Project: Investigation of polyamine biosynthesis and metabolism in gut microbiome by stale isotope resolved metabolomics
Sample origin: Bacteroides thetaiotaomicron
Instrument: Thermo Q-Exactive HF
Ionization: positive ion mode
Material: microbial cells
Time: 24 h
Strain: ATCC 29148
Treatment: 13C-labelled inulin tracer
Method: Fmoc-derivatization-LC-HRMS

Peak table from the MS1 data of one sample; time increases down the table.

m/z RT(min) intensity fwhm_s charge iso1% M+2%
136.087 12.81 7.4e5 15 - - -
111.092 12.82 2.2e6 11 - - -
97.077 12.82 1.9e6 3 - - -
374.303 12.83 1.3e6 17 - - -
182.081 12.86 3.1e6 5 - - -
360.159 12.86 1.7e6 5 - - -
81.045 12.86 1.3e6 6 - - -
112.018 12.86 1.3e6 7 - - -
118.065 12.86 8.3e5 14 - - -
427.165 12.86 7.6e5 5 - - -
85.077 12.87 6.4e6 5 - - -
111.021 12.87 3.5e6 13 - - -
387.311 12.87 1.6e6 10 1 23 -
625.270 12.87 1.5e6 8 1 45 13
99.056 12.87 1.3e6 11 - - -
98.512 12.88 4.5e6 11 - - -
405.153 12.90 1.3e6 12 1 18 -
164.071 12.91 4.2e6 12 1 10 -
226.071 12.91 3.8e6 12 1 11 -
604.210 12.91 3.4e6 12 1 40 9
130.159 12.91 2.3e6 4 - - -
621.187 12.91 8.8e5 12 1 31 11
208.061 12.94 4.8e6 12 - - -
404.149 12.94 4.6e6 12 - - -
110.020 12.94 3.5e6 9 - - -
620.183 12.94 1.9e6 13 - - -
198.149 12.94 1.3e6 9 1 15 -
200.165 12.94 1.1e6 8 - - -
366.373 12.96 1.6e6 31 - - -
321.206 12.96 7.3e5 8 1 21 -
229.141 12.96 7.2e5 69 1 10 -
83.061 12.99 3.6e6 4 - - -
129.102 13.00 1.4e6 17 1 8 -
365.189 13.00 1.3e6 10 - - -
367.189 13.00 8.0e5 10 1 21 46
118.087 13.01 1.6e6 11 - - -
85.077 13.02 5.7e6 3 - - -
110.072 13.02 2.6e6 6 - - -
111.021 13.06 2.9e6 4 - - -
306.279 13.07 7.5e5 22 - - -
85.077 13.09 5.6e6 7 - - -
112.018 13.09 1.3e6 3 - - -
182.081 13.10 1.2e6 5 - - -
294.279 13.12 5.5e6 12 1 30 -
554.551 13.12 1.7e6 14 1 42 11
298.293 13.12 1.2e6 13 - - -
254.190 13.12 7.1e5 13 1 27 -
296.286 13.13 3.2e6 11 - - -
114.092 13.13 1.5e6 5 - - -
111.092 13.14 1.9e6 5 - - -
81.045 13.14 1.7e6 3 - - -
83.061 13.17 4.8e6 11 - - -
97.077 13.17 2.0e6 9 1 6 -
413.326 13.19 5.8e6 10 1 26 5
122.072 13.19 1.9e6 16 - - -
448.363 13.19 1.2e6 10 1 25 -
431.337 13.19 1.2e6 11 1 31 -
85.077 13.20 5.1e6 6 - - -
200.165 13.20 1.7e6 9 1 13 -
453.319 13.20 1.1e6 11 1 30 -
216.160 13.20 9.7e5 9 1 11 -
83.061 13.21 5.7e6 10 - - -
98.512 13.21 4.9e6 15 - - -
111.021 13.21 3.4e6 9 - - -
110.020 13.21 3.0e6 9 - - -
118.087 13.21 1.5e6 12 - - -
338.342 13.21 1.4e6 19 1 24 -
114.092 13.22 1.6e6 4 - - -
113.964 13.22 1.5e6 29 - - -
99.513 13.24 1.6e6 52 - - -
545.244 13.27 3.5e6 10 1 40 -
110.020 13.27 2.9e6 19 - - -
567.226 13.27 9.4e5 9 1 39 -
511.520 13.31 1.1e6 8 1 42 -
365.266 13.32 1.7e6 10 1 22 -
123.079 13.33 3.2e6 20 1 8 -
639.312 13.33 2.0e6 9 - - -
81.045 13.33 2.0e6 7 - - -
297.290 13.33 1.8e6 9 - - -
82.053 13.33 1.3e6 2 - - -
696.342 13.33 1.0e6 9 - - -
680.348 13.34 1.1e6 5 1 31 -
122.071 13.35 1.8e6 5 - - -
118.087 13.35 1.4e6 12 - - -
247.242 13.35 8.0e5 11 - - -
265.253 13.36 6.0e6 11 1 19 -
654.332 13.36 5.2e6 9 1 37 9
313.274 13.36 5.1e6 10 1 19 -
331.284 13.36 4.1e6 10 1 22 6
659.287 13.36 1.0e6 9 - - -
892.561 13.36 9.2e5 7 1 55 -
83.061 13.37 5.6e6 7 - - -
85.040 13.37 9.8e5 7 - - -
531.274 13.40 2.6e6 10 1 37 9
114.092 13.41 1.6e6 9 - - -
111.021 13.42 3.5e6 6 - - -
111.092 13.42 2.4e6 12 - - -
122.071 13.42 2.1e6 3 1 7 -
126.103 13.42 1.8e6 10 - - -
99.056 13.42 1.4e6 5 - - -
81.045 13.42 1.4e6 5 - - -
255.232 13.42 8.1e5 11 - - -
125.090 13.42 7.2e5 7 - - -
129.102 13.44 1.3e6 38 - - -
85.040 13.44 8.7e5 5 - - -
418.144 13.47 3.8e6 12 1 29 7
130.159 13.47 3.1e6 55 - - -
240.066 13.47 1.5e6 10 - - -
374.154 13.47 1.4e6 12 1 29 -
196.076 13.48 3.3e6 12 1 16 -
114.092 13.48 1.5e6 4 - - -
112.018 13.49 1.5e6 31 - - -
111.021 13.50 3.9e6 4 - - -
114.092 13.53 1.6e6 6 1 8 -
83.061 13.55 6.7e6 7 - - -
122.071 13.55 1.8e6 4 - - -
128.118 13.55 1.3e6 9 - - -
111.092 13.57 2.4e6 5 - - -
139.988 13.58 2.4e6 70 - - -
110.020 13.58 2.4e6 2 - - -
82.990 13.58 1.5e6 4 - - -
329.221 13.59 1.0e6 7 1 17 -
113.071 13.61 1.5e6 3 - - -
101.071 13.62 2.7e6 13 - - -
352.227 13.63 7.0e5 10 - - -
123.079 13.66 5.5e6 7 - - -
110.072 13.66 5.4e6 10 - - -
97.076 13.66 3.6e6 17 - - -
87.092 13.66 3.4e6 5 - - -
163.098 13.66 3.4e6 4 - - -
126.103 13.66 3.4e6 5 - - -
112.087 13.66 3.1e6 16 - - -
81.045 13.66 3.1e6 2 - - -
282.261 13.66 2.8e6 12 - - -
122.071 13.66 2.8e6 5 - - -
140.082 13.66 2.6e6 3 - - -
282.265 13.66 2.4e6 10 - - -
128.118 13.66 2.1e6 4 - - -
85.040 13.66 2.0e6 2 - - -
153.114 13.66 2.0e6 16 - - -
151.098 13.66 1.8e6 8 - - -
82.053 13.66 1.8e6 5 - - -
136.087 13.66 1.7e6 7 - - -
149.082 13.66 1.6e6 7 - - -
98.072 13.66 1.5e6 5 - - -
155.129 13.66 1.4e6 5 - - -
138.103 13.66 1.3e6 9 - - -
165.114 13.66 1.2e6 6 - - -
99.092 13.66 1.2e6 5 - - -
95.061 13.66 9.9e5 6 - - -
167.129 13.66 9.5e5 2 - - -
179.092 13.66 9.2e5 7 - - -
137.082 13.66 8.7e5 12 - - -
190.109 13.66 8.5e5 4 - - -
140.118 13.66 8.4e5 3 - - -
280.911 13.66 8.0e5 5 3 52 -
165.077 13.66 7.2e5 4 - - -
150.103 13.66 7.1e5 8 - - -
149.023 13.67 4.3e6 22 1 10 -
382.303 13.67 3.9e6 10 - - -
459.332 13.67 2.6e6 10 1 28 -
399.311 13.67 1.4e6 11 - - -
247.242 13.69 1.8e6 12 1 18 -
535.250 13.69 7.4e5 8 - - -
265.253 13.70 6.7e6 12 1 22 -
497.288 13.71 7.1e6 10 1 32 8
476.358 13.71 6.0e6 11 1 29 6
523.383 13.71 2.5e6 8 2 62 -
188.001 13.71 1.6e6 20 - - -
234.132 13.71 1.4e6 17 - - -
353.266 13.71 1.3e6 5 - - -
414.269 13.71 1.0e6 18 1 22 -
117.055 13.71 1.0e6 9 - - -
358.244 13.72 3.9e6 11 2 51 -
339.290 13.72 1.8e6 11 1 35 -
282.549 13.72 7.3e5 5 - - -
524.384 13.73 1.6e6 10 2 65 -
360.241 13.73 1.5e6 12 2 42 -
85.077 13.75 5.3e6 6 - - -
239.237 13.75 5.2e6 13 1 20 -
359.244 13.75 3.8e6 11 2 51 -
81.045 13.75 1.5e6 2 - - -
364.357 13.75 8.9e5 9 - - -
525.382 13.75 8.0e5 9 - - -
140.068 13.75 7.2e5 11 - - -
413.266 13.76 4.0e6 17 - - -
531.408 13.76 3.7e6 30 1 37 -
621.310 13.76 9.9e5 13 1 30 -
429.240 13.78 7.3e5 17 - - -
83.061 13.80 5.0e6 4 - - -
85.040 13.80 1.8e6 2 - - -
685.435 13.80 7.2e5 13 - - -
568.566 13.81 3.0e6 17 1 37 9
235.132 13.81 1.7e6 16 2 26 -
114.092 13.81 1.7e6 18 - - -
553.390 13.81 1.2e6 17 1 38 -
123.079 13.83 2.5e6 3 - - -
111.092 13.86 2.8e6 4 - - -
122.072 13.86 2.0e6 7 1 7 -
87.092 13.86 2.0e6 4 - - -
